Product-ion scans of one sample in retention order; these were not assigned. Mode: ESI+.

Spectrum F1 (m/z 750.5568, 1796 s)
732.5275, 100.0 / 750.5518, 86.1 / 733.5505, 37.2 / 715.5865, 26.8 / 663.5927, 22.1 / 692.3218, 16.8 / 714.5600, 14.7 / 634.5081, 13.6 / 614.3240, 12.4 / 582.4050, 11.6

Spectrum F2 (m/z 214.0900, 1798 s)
196.1084, 100.0 / 197.1974, 66.7 / 153.9709, 29.2 / 172.1244, 26.4 / 179.0193, 23.5 / 157.1118, 14.6 / 178.0020, 11.8 / 114.0052, 10.9 / 158.0511, 9.7 / 123.1218, 9.6

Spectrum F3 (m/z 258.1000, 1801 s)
241.1244, 100.0 / 240.0756, 91.0 / 199.0944, 19.2 / 228.2824, 13.7 / 217.8869, 13.2 / 213.2261, 9.8 / 182.0480, 8.2 / 223.1567, 7.6 / 230.2750, 7.5 / 190.0239, 5.8

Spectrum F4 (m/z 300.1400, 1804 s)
283.1729, 100.0 / 282.1488, 85.6 / 240.1020, 63.8 / 140.9648, 62.2 / 265.2695, 50.1 / 258.2445, 48.9 / 268.2116, 34.9 / 129.0459, 28.1 / 272.3040, 27.2 / 225.0546, 26.2

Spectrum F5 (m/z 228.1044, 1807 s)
167.9036, 100.0 / 186.9804, 48.3 / 185.9200, 31.6 / 170.0453, 27.9 / 210.1013, 21.8 / 211.1234, 20.4 / 168.9966, 13.4 / 193.1743, 9.0 / 191.2350, 8.9 / 192.2244, 8.7

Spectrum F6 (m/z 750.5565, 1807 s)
750.5599, 100.0 / 102.1279, 40.4 / 645.4219, 38.3 / 607.3929, 37.6 / 643.2100, 37.5 / 323.2386, 35.1 / 282.2372, 34.5 / 419.6865, 30.0 / 695.8978, 29.8 / 735.2357, 29.8

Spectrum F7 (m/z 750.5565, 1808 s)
732.4468, 100.0 / 733.5667, 58.6 / 690.4005, 37.1 / 663.5217, 29.3 / 715.6082, 28.2 / 731.6519, 27.7 / 714.8040, 26.3 / 692.4517, 24.1 / 689.4614, 23.8 / 614.2639, 17.6

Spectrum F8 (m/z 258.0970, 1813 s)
241.1440, 100.0 / 240.0756, 84.2 / 198.1425, 33.1 / 199.0880, 29.2 / 212.0695, 21.0 / 216.2502, 18.8 / 190.1089, 15.3 / 217.2421, 14.5 / 213.2174, 14.4 / 222.1450, 14.1

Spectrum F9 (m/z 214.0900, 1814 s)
197.2053, 100.0 / 196.1049, 68.9 / 171.9862, 37.1 / 154.0129, 27.2 / 113.9669, 19.9 / 179.1696, 15.1 / 155.1385, 11.0 / 168.1288, 10.7 / 173.1032, 10.4 / 123.0332, 10.0

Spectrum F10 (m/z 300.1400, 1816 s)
239.9749, 100.0 / 283.1205, 49.3 / 282.2446, 34.4 / 264.1339, 31.8 / 127.1610, 25.7 / 225.9454, 19.9 / 114.0211, 11.1 / 258.1129, 10.5 / 264.9246, 9.1 / 175.9747, 6.6

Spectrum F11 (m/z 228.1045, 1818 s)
167.8775, 100.0 / 186.9609, 62.5 / 170.0053, 53.1 / 211.1471, 39.1 / 210.0611, 37.4 / 185.9282, 33.2 / 169.1927, 19.5 / 187.9506, 17.3 / 192.0096, 16.0 / 213.2266, 8.6

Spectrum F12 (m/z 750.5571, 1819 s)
750.5656, 100.0 / 102.1274, 45.7 / 437.0044, 43.3 / 495.2721, 36.8 / 626.5895, 36.5 / 101.0609, 36.4 / 213.8253, 36.4 / 234.8997, 34.7 / 103.0350, 33.4 / 181.0855, 32.1

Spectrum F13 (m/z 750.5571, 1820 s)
750.5649, 100.0 / 732.5181, 90.6 / 690.4669, 39.7 / 692.4792, 36.4 / 614.2122, 31.3 / 715.5187, 28.9 / 691.3489, 28.8 / 731.5794, 24.9 / 663.5165, 20.9 / 733.3606, 18.3

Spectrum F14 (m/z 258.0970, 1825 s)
240.2482, 100.0 / 241.2462, 99.8 / 199.0885, 24.1 / 198.2549, 22.9 / 218.1017, 13.6 / 239.1960, 11.6 / 241.8997, 7.5 / 128.0817, 7.2 / 190.0617, 6.7 / 143.9792, 6.1

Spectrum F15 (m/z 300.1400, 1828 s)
282.0928, 100.0 / 283.2216, 96.4 / 240.2159, 83.4 / 189.0835, 37.2 / 146.9382, 32.4 / 257.7732, 31.7 / 285.1919, 22.8 / 213.9547, 14.6 / 209.0648, 14.0 / 239.0196, 13.7

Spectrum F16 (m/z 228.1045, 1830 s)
167.8766, 100.0 / 186.9240, 57.7 / 169.9569, 46.3 / 211.0312, 30.1 / 186.0526, 24.0 / 210.0526, 22.8 / 192.1873, 19.8 / 169.2047, 14.0 / 193.0752, 10.0 / 182.0876, 7.8

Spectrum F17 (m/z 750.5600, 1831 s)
732.4852, 100.0 / 692.4209, 59.1 / 690.5604, 54.1 / 689.8212, 43.2 / 731.4346, 43.0 / 691.3337, 42.1 / 733.4675, 39.8 / 715.5488, 36.4 / 714.2032, 29.6 / 591.8077, 21.2

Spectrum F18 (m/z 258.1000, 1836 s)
241.0302, 100.0 / 240.1955, 52.5 / 199.0025, 19.3 / 223.1259, 11.4 / 216.1258, 10.6 / 198.0058, 9.5 / 217.9517, 8.9 / 168.0273, 8.0 / 127.9625, 7.3 / 85.1064, 6.4

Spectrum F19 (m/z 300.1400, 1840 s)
283.1436, 100.0 / 200.1004, 17.9 / 264.9701, 13.1 / 67.0641, 10.9 / 114.0804, 10.6 / 196.8444, 10.3 / 212.0497, 10.0 / 239.9649, 9.1 / 284.3512, 8.0 / 95.1067, 6.6

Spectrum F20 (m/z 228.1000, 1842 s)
187.1008, 100.0 / 167.9907, 95.3 / 170.0526, 65.8 / 210.1442, 50.8 / 211.0370, 44.3 / 186.2415, 29.6 / 192.2476, 16.4 / 169.1882, 13.3 / 112.1045, 9.3 / 182.1345, 9.2

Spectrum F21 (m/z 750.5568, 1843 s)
750.5676, 100.0 / 732.6270, 49.3 / 733.6010, 44.3 / 614.1742, 27.0 / 692.3752, 24.8 / 715.5659, 21.8 / 690.6777, 21.0 / 714.5482, 20.2 / 731.8495, 18.8 / 663.5757, 17.9

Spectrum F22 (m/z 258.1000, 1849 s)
240.2054, 100.0 / 241.1089, 98.5 / 190.0572, 17.5 / 199.2085, 16.4 / 180.8702, 13.3 / 212.1673, 11.3 / 230.2319, 11.1 / 111.0826, 10.2 / 213.1547, 9.2 / 167.0498, 8.4

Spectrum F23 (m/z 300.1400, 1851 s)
282.2911, 100.0 / 239.9663, 56.1 / 254.0269, 26.9 / 241.1449, 26.8 / 258.9312, 24.8 / 265.1372, 19.4 / 221.0225, 18.0 / 222.2702, 17.1 / 264.2246, 14.3 / 217.0299, 13.3

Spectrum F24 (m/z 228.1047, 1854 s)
167.8723, 100.0 / 187.0671, 68.2 / 170.1088, 52.2 / 186.0643, 29.0 / 211.1119, 28.9 / 210.1732, 26.0 / 169.1917, 22.4 / 193.0503, 10.9 / 182.1100, 10.7 / 188.0541, 9.2

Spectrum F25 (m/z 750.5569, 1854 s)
750.5560, 100.0 / 566.8464, 45.7 / 376.1512, 43.7 / 719.4265, 43.5 / 207.9715, 43.1 / 444.3148, 42.5 / 123.0788, 41.7 / 256.9944, 40.6 / 716.4868, 40.2 / 323.3373, 39.5

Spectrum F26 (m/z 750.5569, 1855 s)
732.3300, 100.0 / 733.5298, 30.6 / 692.5452, 20.0 / 715.5445, 19.0 / 690.1918, 18.3 / 720.3791, 18.2 / 663.5037, 14.3 / 614.1945, 11.4 / 636.4879, 10.8 / 632.3188, 10.8

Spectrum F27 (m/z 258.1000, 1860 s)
241.1061, 100.0 / 240.0581, 73.0 / 199.0009, 35.0 / 198.0992, 28.0 / 212.8662, 23.4 / 180.1173, 13.6 / 128.1354, 12.4 / 239.0415, 10.0 / 216.9563, 9.0 / 223.2612, 8.1

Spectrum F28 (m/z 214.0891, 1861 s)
196.1075, 100.0 / 197.0304, 64.8 / 153.8027, 13.5 / 186.2093, 11.8 / 155.9000, 9.0 / 179.0183, 8.8 / 154.9922, 8.2 / 169.1277, 7.9 / 100.0491, 7.9 / 137.0454, 7.3

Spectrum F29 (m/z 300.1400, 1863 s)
283.3207, 100.0 / 282.2176, 65.1 / 254.1937, 35.4 / 239.9589, 31.2 / 256.0354, 31.2 / 252.0593, 30.3 / 113.0695, 29.3 / 212.1753, 25.0 / 168.2012, 24.1 / 100.0848, 19.2

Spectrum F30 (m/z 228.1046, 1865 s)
167.9132, 100.0 / 187.0437, 70.8 / 170.0559, 46.0 / 169.1884, 28.7 / 211.0979, 25.9 / 192.1756, 12.8 / 185.8743, 11.2 / 205.1637, 7.5 / 188.0563, 7.0 / 121.8958, 6.7

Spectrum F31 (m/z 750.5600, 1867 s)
750.5659, 100.0 / 102.1286, 51.8 / 215.2416, 51.0 / 607.9969, 50.4 / 128.9234, 49.6 / 147.9367, 49.1 / 280.0665, 47.4 / 517.8339, 47.0 / 109.1494, 46.7 / 421.0891, 46.3

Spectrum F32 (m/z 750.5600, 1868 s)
732.4990, 100.0 / 690.3450, 61.7 / 692.3593, 56.7 / 733.4974, 40.6 / 731.8690, 31.9 / 715.5539, 30.2 / 714.3406, 26.0 / 522.3956, 25.6 / 663.5120, 24.7 / 534.0651, 22.7

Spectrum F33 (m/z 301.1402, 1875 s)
283.0934, 100.0 / 240.7766, 60.3 / 284.1605, 54.8 / 242.0612, 33.3 / 197.0497, 31.9 / 163.0417, 27.5 / 171.0027, 27.1 / 245.0452, 24.5 / 231.0135, 18.7 / 213.0070, 17.5

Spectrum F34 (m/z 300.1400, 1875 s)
282.2427, 100.0 / 128.1627, 59.7 / 283.2200, 31.8 / 239.9114, 29.7 / 269.0479, 23.8 / 265.1867, 16.4 / 215.1067, 16.3 / 254.1822, 16.2 / 170.1837, 8.1 / 268.1097, 4.2

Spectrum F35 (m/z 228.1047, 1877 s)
167.9586, 100.0 / 169.7951, 67.7 / 186.9942, 66.7 / 210.2190, 53.7 / 211.0932, 37.9 / 186.0533, 31.5 / 192.1411, 14.6 / 187.9863, 12.2 / 191.1766, 8.7 / 205.0297, 8.5

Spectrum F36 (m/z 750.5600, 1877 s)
750.5524, 100.0 / 566.6621, 95.5 / 620.6162, 84.0 / 90.9729, 78.8 / 628.9811, 72.6 / 589.6822, 70.3 / 680.5640, 70.0 / 454.0259, 65.6

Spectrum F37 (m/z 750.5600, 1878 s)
732.6536, 100.0 / 731.8983, 78.9 / 733.4958, 55.6 / 690.4106, 55.5 / 715.5446, 45.3 / 663.5788, 41.6 / 692.5494, 38.6 / 691.9244, 33.5 / 564.7455, 33.1 / 613.9771, 32.7

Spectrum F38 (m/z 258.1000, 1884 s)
241.0914, 100.0 / 240.1077, 60.7 / 200.1306, 27.3 / 199.0941, 23.4 / 198.1815, 18.9 / 235.9066, 17.6 / 167.9472, 14.1 / 223.1685, 11.6 / 222.1476, 11.0 / 224.1228, 10.3

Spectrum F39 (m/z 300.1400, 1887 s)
283.1889, 100.0 / 186.1341, 51.1 / 167.9120, 46.8 / 282.2967, 29.0 / 271.1672, 14.8 / 258.1772, 10.8 / 114.0996, 9.9 / 254.2751, 8.7 / 248.8705, 7.6 / 298.1363, 7.0

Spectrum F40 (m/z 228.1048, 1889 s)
167.8546, 100.0 / 186.9014, 94.2 / 170.0632, 50.4 / 209.9684, 43.0 / 210.9716, 42.1 / 185.9274, 40.4 / 191.9536, 14.8 / 187.9230, 13.8 / 204.9297, 12.6 / 168.9903, 12.3

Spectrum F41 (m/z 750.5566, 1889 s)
371.1658, 100.0 / 750.5484, 91.2 / 102.1275, 74.4 / 216.9046, 61.2 / 286.8925, 53.6 / 372.1744, 52.8 / 231.1208, 52.3 / 102.1384, 51.5 / 313.0946, 50.1 / 235.1959, 49.4

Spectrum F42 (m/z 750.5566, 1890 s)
750.5473, 100.0 / 732.5209, 86.3 / 692.2930, 49.2 / 690.4695, 29.5 / 733.4615, 28.4 / 663.5287, 22.9 / 620.4061, 20.5 / 715.5357, 19.9 / 709.4807, 15.7 / 704.3659, 15.2

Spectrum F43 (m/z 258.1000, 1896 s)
241.1434, 100.0 / 240.2621, 50.7 / 199.0261, 27.4 / 223.1319, 15.0 / 128.0471, 12.7 / 168.1403, 11.1 / 216.0592, 9.8 / 209.9585, 7.4 / 185.0984, 7.3 / 200.0649, 7.2

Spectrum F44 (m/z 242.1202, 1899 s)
181.9759, 100.0 / 224.1851, 12.1 / 182.9705, 11.7 / 200.1160, 7.2 / 225.1105, 4.6 / 98.0880, 3.7 / 183.9450, 2.0

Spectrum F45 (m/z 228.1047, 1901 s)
168.0000, 100.0 / 187.1002, 84.4 / 170.0072, 64.6 / 210.1388, 41.6 / 186.1850, 35.5 / 211.1435, 26.4 / 192.2156, 14.7 / 188.1312, 11.1 / 205.1563, 9.6 / 209.2326, 8.7

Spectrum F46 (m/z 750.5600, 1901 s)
102.1271, 100.0 / 197.0797, 68.8 / 295.7026, 66.9 / 681.9849, 62.8 / 198.7765, 59.3 / 101.8819, 58.9 / 125.1562, 51.7

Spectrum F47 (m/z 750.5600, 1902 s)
732.4925, 100.0 / 692.3595, 69.0 / 715.5878, 41.7 / 733.5386, 36.5 / 615.2557, 35.2 / 690.2444, 33.2 / 663.4727, 26.7 / 731.6420, 25.9 / 691.3549, 19.1 / 709.5161, 17.2

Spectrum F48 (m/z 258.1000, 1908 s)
241.1287, 100.0 / 240.2541, 80.9 / 198.1126, 23.4 / 198.9822, 17.8 / 216.1288, 17.2 / 212.1973, 15.9 / 239.2341, 13.7 / 140.0146, 9.6 / 184.1617, 9.4 / 153.0978, 7.9

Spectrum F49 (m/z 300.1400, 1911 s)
282.0305, 100.0 / 283.2528, 90.2 / 193.9823, 22.4 / 240.0489, 20.9 / 242.1372, 18.0 / 265.2654, 13.0 / 152.0618, 9.7 / 114.1552, 4.8

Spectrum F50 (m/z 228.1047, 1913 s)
167.9735, 100.0 / 186.9367, 78.5 / 169.9394, 53.1 / 209.9799, 42.4 / 185.9281, 39.9 / 192.1215, 35.1 / 211.0287, 32.3 / 168.9319, 20.0 / 140.0272, 14.7 / 182.1594, 11.5

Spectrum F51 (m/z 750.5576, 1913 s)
750.5648, 100.0 / 102.1273, 65.0 / 371.1628, 49.0 / 684.2304, 35.6 / 495.2744, 33.9 / 729.9811, 33.0 / 128.8702, 31.1 / 110.9937, 29.7 / 101.9137, 28.3 / 119.8877, 25.4

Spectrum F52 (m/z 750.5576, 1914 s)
732.3373, 100.0 / 690.4239, 65.3 / 733.6578, 52.8 / 692.4078, 40.9 / 614.4608, 21.6 / 663.3679, 21.0 / 714.0836, 14.9 / 706.5574, 14.8 / 620.3568, 14.7 / 673.4826, 14.3

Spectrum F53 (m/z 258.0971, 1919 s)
241.1153, 100.0 / 240.1000, 66.2 / 199.0055, 55.4 / 198.0104, 42.6 / 216.0707, 31.3 / 239.0728, 27.1 / 217.1066, 21.5 / 213.0775, 19.7 / 217.9189, 14.3 / 153.0182, 13.5

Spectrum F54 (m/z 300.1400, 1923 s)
283.1924, 100.0 / 282.2475, 84.9 / 254.1740, 72.9 / 266.3055, 64.1 / 270.1082, 27.7 / 144.1723, 25.1 / 241.1618, 22.2 / 239.8716, 21.3 / 265.3177, 14.4 / 264.2331, 9.2

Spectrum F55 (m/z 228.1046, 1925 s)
186.9903, 100.0 / 167.8820, 94.4 / 170.0426, 51.7 / 211.1015, 39.2 / 210.2413, 35.9 / 192.1614, 25.8 / 185.9693, 22.2 / 169.0450, 18.9 / 188.0731, 15.1 / 205.1032, 14.4

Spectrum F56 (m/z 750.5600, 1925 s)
117.9082, 100.0 / 207.9705, 88.0 / 598.8218, 87.6 / 668.1368, 84.2 / 297.0970, 83.5 / 193.9241, 79.4 / 260.1190, 77.1 / 684.9844, 75.9 / 216.7939, 75.2 / 454.9852, 75.0

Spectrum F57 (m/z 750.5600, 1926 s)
732.4571, 100.0 / 733.4582, 69.2 / 692.3227, 59.6 / 715.5800, 50.7 / 731.6780, 47.3 / 663.4526, 47.1 / 614.3286, 39.9 / 690.4951, 38.1 / 704.4058, 30.2 / 630.6976, 28.9

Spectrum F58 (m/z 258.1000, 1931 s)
241.1314, 100.0 / 240.0534, 81.6 / 198.9974, 35.0 / 216.2574, 25.5 / 223.1793, 21.3 / 217.0366, 21.2 / 198.2365, 18.2 / 230.2134, 16.0 / 185.0326, 10.5 / 153.1172, 8.3

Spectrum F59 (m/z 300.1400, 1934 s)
282.1690, 100.0 / 283.1579, 96.9 / 258.1060, 51.0 / 264.9151, 47.5 / 239.9662, 39.2 / 272.1004, 33.9 / 152.1093, 21.5 / 263.8438, 21.5 / 229.2480, 12.6 / 242.0154, 11.2

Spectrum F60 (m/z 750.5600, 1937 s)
750.5624, 100.0 / 550.7474, 61.3 / 557.2341, 44.1 / 111.9889, 42.2 / 233.7989, 39.2 / 162.0014, 37.4

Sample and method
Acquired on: LTQ Velos ETD
Run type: blank
Method: LC-MS/MS lipidomics positive mode
Study: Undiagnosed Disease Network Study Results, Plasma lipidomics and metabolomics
